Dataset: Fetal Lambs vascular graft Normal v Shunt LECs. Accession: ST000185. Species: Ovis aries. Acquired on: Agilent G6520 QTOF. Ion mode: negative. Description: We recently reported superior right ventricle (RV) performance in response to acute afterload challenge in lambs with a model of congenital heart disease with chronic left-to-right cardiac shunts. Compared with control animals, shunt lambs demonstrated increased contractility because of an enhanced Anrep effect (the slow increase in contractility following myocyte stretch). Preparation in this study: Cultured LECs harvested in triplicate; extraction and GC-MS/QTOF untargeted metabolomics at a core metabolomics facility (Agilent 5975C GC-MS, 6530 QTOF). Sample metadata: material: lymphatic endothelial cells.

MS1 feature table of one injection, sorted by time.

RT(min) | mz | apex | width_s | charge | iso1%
11.15 | 760.924 | 2.0e3 | 17 | - | -
11.15 | 881.019 | 1.6e3 | 48 | - | -
11.15 | 857.942 | 1.6e3 | 14 | - | -
11.15 | 928.941 | 1.4e3 | 14 | - | -
11.15 | 599.954 | 1.4e3 | 28 | - | -
11.15 | 836.942 | 1.3e3 | 6 | - | -
11.17 | 788.936 | 3.6e3 | 67 | - | -
11.17 | 480.990 | 2.7e3 | 60 | - | -
11.17 | 922.905 | 2.2e3 | 20 | - | -
11.17 | 840.910 | 2.1e3 | 17 | - | -
11.17 | 1006.918 | 1.5e3 | 16 | - | -
11.18 | 279.233 | 2.6e3 | 60 | - | -
11.18 | 854.921 | 2.4e3 | 53 | - | -
11.18 | 828.918 | 1.7e3 | 34 | - | -
11.18 | 218.951 | 1.6e3 | 16 | - | -
11.18 | 693.943 | 1.6e3 | 49 | - | -
11.18 | 235.007 | 1.4e3 | 26 | - | -
11.18 | 814.918 | 1.4e3 | 16 | - | -
11.18 | 918.905 | 1.3e3 | 12 | - | -
11.20 | 802.944 | 3.8e3 | 68 | - | -
11.20 | 774.934 | 2.8e3 | 61 | 1 | 49
11.20 | 908.905 | 2.0e3 | 34 | - | -
11.20 | 962.900 | 1.6e3 | 25 | - | -
11.20 | 640.941 | 1.5e3 | 6 | - | -
11.22 | 686.992 | 2.9e3 | 12 | - | -
11.22 | 976.907 | 1.8e3 | 62 | - | -
11.22 | 768.964 | 1.8e3 | 12 | - | -
11.22 | 658.975 | 1.5e3 | 17 | - | -
11.22 | 1020.920 | 1.3e3 | 15 | - | -
11.23 | 894.899 | 2.2e3 | 33 | - | -
11.23 | 840.901 | 2.1e3 | 13 | - | -
11.23 | 744.918 | 1.8e3 | 7 | - | -
11.25 | 480.987 | 2.5e3 | 24 | - | -
11.25 | 207.008 | 2.0e3 | 72 | - | -
11.25 | 562.985 | 1.7e3 | 35 | - | -
11.25 | 926.949 | 1.7e3 | 13 | - | -
11.25 | 1034.937 | 1.4e3 | 24 | - | -
11.25 | 679.928 | 1.3e3 | 23 | - | -
11.27 | 826.910 | 1.9e3 | 14 | - | -
11.27 | 683.966 | 1.7e3 | 9 | - | -
11.27 | 722.935 | 1.6e3 | 14 | - | -
11.27 | 910.914 | 1.4e3 | 12 | - | -
11.28 | 504.958 | 3.0e3 | 31 | - | -
11.28 | 880.899 | 2.2e3 | 32 | - | -
11.30 | 248.995 | 3.3e3 | 42 | - | -
11.30 | 807.970 | 1.9e3 | 17 | - | -
11.30 | 678.924 | 1.7e3 | 26 | - | -
11.30 | 725.968 | 1.5e3 | 12 | - | -
11.30 | 1004.895 | 1.5e3 | 9 | - | -
11.32 | 846.959 | 2.2e3 | 14 | - | -
11.32 | 605.997 | 1.7e3 | 35 | - | -
11.33 | 316.984 | 2.5e3 | 61 | - | -
11.33 | 990.898 | 1.6e3 | 10 | 1 | 55
11.33 | 730.904 | 1.6e3 | 12 | - | -
11.35 | 668.960 | 3.8e3 | 69 | - | -
11.35 | 744.911 | 1.9e3 | 6 | - | -
11.37 | 734.934 | 4.0e3 | 62 | - | -
11.37 | 128.004 | 3.0e3 | 24 | - | -
11.37 | 398.986 | 2.7e3 | 52 | - | -
11.37 | 856.933 | 2.4e3 | 22 | - | -
11.38 | 245.043 | 2.6e3 | 11 | - | -
11.38 | 255.107 | 1.6e3 | 27 | - | -
11.38 | 950.911 | 1.4e3 | 10 | - | -
11.38 | 779.998 | 1.3e3 | 5 | - | -
11.40 | 464.961 | 3.9e3 | 83 | - | -
11.40 | 720.942 | 3.6e3 | 60 | - | -
11.40 | 706.942 | 3.4e3 | 34 | - | -
11.40 | 746.920 | 1.7e3 | 44 | - | -
11.41 | 720.932 | 3.7e3 | 12 | 1 | 26
11.41 | 300.955 | 3.4e3 | 20 | - | -
11.41 | 692.924 | 2.4e3 | 36 | - | -
11.41 | 207.005 | 2.0e3 | 10 | - | -
11.41 | 199.803 | 1.9e3 | 22 | - | -
11.41 | 397.975 | 1.7e3 | 73 | - | -
11.41 | 804.925 | 1.5e3 | 22 | - | -
11.43 | 586.958 | 3.9e3 | 63 | - | -
11.43 | 225.100 | 3.6e3 | 18 | - | -
11.43 | 248.990 | 3.3e3 | 9 | - | -
11.43 | 826.897 | 2.4e3 | 9 | - | -
11.43 | 632.932 | 1.4e3 | 4 | - | -
11.43 | 732.906 | 1.4e3 | 24 | - | -
11.45 | 382.959 | 4.4e3 | 61 | - | -
11.45 | 638.940 | 3.9e3 | 77 | - | -
11.45 | 652.930 | 3.7e3 | 57 | 1 | 36
11.45 | 300.960 | 3.5e3 | 34 | - | -
11.45 | 772.903 | 2.8e3 | 14 | - | -
11.45 | 812.890 | 2.1e3 | 21 | - | -
11.45 | 572.944 | 2.1e3 | 34 | - | -
11.45 | 786.918 | 2.0e3 | 25 | - | -
11.45 | 798.890 | 1.7e3 | 7 | 1 | 62
11.45 | 625.940 | 1.4e3 | 38 | - | -
11.45 | 667.934 | 1.4e3 | 6 | - | -
11.46 | 704.916 | 2.4e3 | 38 | - | -
11.46 | 758.891 | 2.1e3 | 4 | - | -
11.46 | 880.880 | 1.6e3 | 7 | - | -
11.46 | 918.847 | 1.3e3 | 13 | - | -
11.48 | 744.901 | 2.4e3 | 41 | - | -
11.48 | 762.951 | 2.4e3 | 9 | - | -
11.48 | 610.915 | 2.3e3 | 29 | 1 | 41
11.48 | 716.886 | 1.7e3 | 21 | - | -
11.48 | 878.861 | 1.6e3 | 7 | - | -
11.48 | 784.878 | 1.6e3 | 9 | - | -
11.50 | 570.926 | 3.6e3 | 61 | - | -
11.50 | 730.892 | 2.5e3 | 32 | - | -
11.50 | 422.949 | 2.5e3 | 57 | - | -
11.50 | 796.863 | 1.8e3 | 11 | - | -
11.50 | 678.898 | 1.8e3 | 20 | - | -
11.50 | 596.907 | 1.6e3 | 13 | - | -
11.50 | 1015.989 | 1.4e3 | 30 | - | -
11.51 | 624.928 | 4.0e3 | 70 | - | -
11.51 | 662.902 | 2.9e3 | 67 | - | -
11.51 | 850.862 | 1.6e3 | 6 | - | -
11.51 | 591.010 | 1.5e3 | 7 | - | -
11.53 | 556.940 | 4.5e3 | 69 | - | -
11.53 | 504.951 | 3.4e3 | 47 | - | -
11.53 | 406.920 | 2.7e3 | 40 | - | -
11.53 | 714.861 | 2.1e3 | 38 | - | -
11.55 | 248.985 | 3.9e3 | 5 | - | -
11.55 | 608.898 | 3.8e3 | 48 | - | -
11.55 | 622.911 | 3.4e3 | 59 | - | -
11.55 | 768.861 | 2.2e3 | 18 | - | -
11.55 | 634.879 | 1.8e3 | 11 | - | -
11.55 | 700.862 | 1.7e3 | 6 | - | -
11.55 | 836.855 | 1.5e3 | 12 | - | -
11.55 | 572.930 | 1.5e3 | 45 | - | -
11.55 | 898.804 | 1.4e3 | 11 | - | -
11.55 | 958.968 | 1.4e3 | 28 | - | -
11.56 | 300.964 | 3.7e3 | 45 | - | -
11.56 | 690.898 | 3.2e3 | 43 | - | -
11.56 | 648.890 | 2.7e3 | 51 | 1 | 37
11.56 | 528.912 | 2.4e3 | 52 | - | -
11.56 | 512.887 | 1.8e3 | 11 | - | -
11.56 | 324.921 | 1.8e3 | 17 | - | -
11.56 | 258.947 | 1.3e3 | 8 | - | -
11.58 | 526.897 | 3.9e3 | 70 | - | -
11.58 | 195.054 | 2.5e3 | 8 | - | -
11.58 | 686.867 | 2.2e3 | 19 | - | -
11.60 | 754.851 | 1.8e3 | 34 | - | -
11.60 | 772.890 | 1.8e3 | 5 | - | -
11.60 | 836.846 | 1.4e3 | 17 | - | -
11.61 | 590.861 | 1.7e3 | 15 | - | -
11.61 | 596.894 | 1.7e3 | 25 | - | -
11.61 | 390.100 | 1.5e3 | 21 | - | -
11.61 | 490.930 | 1.4e3 | 30 | - | -
11.61 | 700.851 | 1.4e3 | 25 | - | -
11.61 | 656.893 | 1.3e3 | 13 | - | -
11.61 | 309.097 | 1.3e3 | 9 | - | -
11.63 | 580.900 | 2.9e3 | 55 | - | -
11.63 | 498.899 | 2.8e3 | 133 | - | -
11.63 | 566.886 | 2.6e3 | 56 | - | -
11.63 | 632.860 | 2.5e3 | 63 | - | -
11.63 | 512.883 | 2.1e3 | 66 | - | -
11.63 | 446.911 | 2.1e3 | 20 | - | -
11.63 | 552.879 | 1.8e3 | 17 | - | -
11.63 | 868.763 | 1.5e3 | 17 | - | -
11.65 | 542.926 | 4.3e3 | 61 | - | -
11.65 | 195.050 | 2.9e3 | 16 | - | -
11.65 | 550.858 | 2.6e3 | 26 | - | -
11.65 | 594.887 | 2.4e3 | 44 | - | -
11.65 | 218.948 | 2.0e3 | 8 | - | -
11.65 | 620.861 | 1.7e3 | 20 | - | -
11.65 | 758.882 | 1.5e3 | 20 | - | -
11.65 | 574.897 | 1.4e3 | 11 | - | -
11.66 | 618.848 | 1.4e3 | 17 | - | -
11.66 | 710.845 | 1.4e3 | 11 | - | -
11.68 | 474.938 | 4.9e3 | 132 | - | -
11.68 | 378.921 | 3.5e3 | 133 | - | -
11.68 | 720.937 | 1.9e3 | 11 | - | -
11.68 | 218.983 | 1.6e3 | 8 | - | -
11.68 | 540.819 | 1.4e3 | 8 | - | -
11.68 | 738.825 | 1.4e3 | 14 | - | -
11.70 | 256.925 | 4.5e3 | 21 | - | -
11.70 | 488.921 | 2.7e3 | 63 | - | -
11.70 | 522.864 | 2.0e3 | 77 | - | -
11.70 | 430.881 | 1.5e3 | 9 | - | -
11.71 | 484.885 | 2.6e3 | 67 | - | -
11.71 | 652.796 | 2.0e3 | 30 | - | -
11.71 | 728.874 | 1.6e3 | 26 | - | -
11.71 | 694.800 | 1.5e3 | 13 | - | -
11.71 | 87.009 | 1.5e3 | 15 | - | -
11.73 | 190.954 | 3.5e3 | 143 | - | -
11.73 | 198.041 | 2.0e3 | 16 | - | -
11.73 | 983.991 | 1.8e3 | 55 | - | -
11.73 | 998.687 | 1.4e3 | 7 | - | -
11.73 | 1038.687 | 1.3e3 | 8 | - | -
11.75 | 460.924 | 5.1e3 | 69 | - | -
11.75 | 340.950 | 2.2e3 | 49 | - | -
11.75 | 758.762 | 1.6e3 | 29 | - | -
11.75 | 734.796 | 1.3e3 | 6 | - | -
11.76 | 604.867 | 2.1e3 | 63 | - | -
11.76 | 939.787 | 1.6e3 | 26 | - | -
11.78 | 706.964 | 1.9e3 | 36 | - | -
11.80 | 680.955 | 2.1e3 | 4 | - | -
11.80 | 574.821 | 2.0e3 | 57 | - | -
11.80 | 379.953 | 1.9e3 | 8 | - | -
11.80 | 347.888 | 1.6e3 | 8 | - | -
11.80 | 590.856 | 1.6e3 | 16 | - | -
11.81 | 250.031 | 4.6e3 | 11 | - | -
11.81 | 519.985 | 1.5e3 | 36 | - | -
11.83 | 355.989 | 2.1e3 | 13 | - | -
